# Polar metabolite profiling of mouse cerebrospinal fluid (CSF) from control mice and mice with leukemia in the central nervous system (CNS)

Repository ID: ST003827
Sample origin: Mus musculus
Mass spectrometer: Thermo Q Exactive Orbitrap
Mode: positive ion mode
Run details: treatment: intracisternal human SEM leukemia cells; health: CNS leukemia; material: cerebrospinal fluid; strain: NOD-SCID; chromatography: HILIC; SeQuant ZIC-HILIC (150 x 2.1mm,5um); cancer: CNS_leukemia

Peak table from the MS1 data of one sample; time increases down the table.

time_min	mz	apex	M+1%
6.48	120.071	2.9e5	-
6.48	322.130	2.6e5	-
6.48	352.140	2.6e5	-
6.48	180.065	2.0e5	-
6.51	190.071	2.4e6	-
6.51	194.109	1.1e6	-
6.51	112.050	8.9e5	-
6.51	107.060	8.5e5	-
6.51	244.129	5.5e5	-
6.51	194.114	5.4e5	-
6.51	121.062	4.0e5	-
6.51	283.092	4.0e5	-
6.51	345.086	3.2e5	-
6.51	852.886	3.1e5	-
6.51	278.123	2.9e5	-
6.51	162.095	2.9e5	-
6.51	298.091	2.0e5	-
6.54	194.117	6.1e5	-
6.54	244.092	5.7e5	-
6.54	195.099	5.5e5	-
6.54	154.097	4.8e5	-
6.54	194.121	3.5e5	-
6.54	298.075	2.8e5	-
6.54	130.061	2.7e5	-
6.54	177.066	2.3e5	-
6.56	194.093	1.5e6	-
6.56	194.095	1.3e6	-
6.56	176.083	5.1e5	-
6.56	246.163	5.0e5	-
6.56	176.084	4.8e5	-
6.56	194.174	4.6e5	-
6.56	120.085	3.8e5	-
6.59	224.112	3.0e6	11
6.59	123.055	2.5e6	-
6.59	175.108	5.8e5	-
6.59	365.127	5.0e5	-
6.59	163.071	3.9e5	-
6.59	110.060	3.7e5	-
6.59	173.128	3.5e5	-
6.59	423.177	3.2e5	-
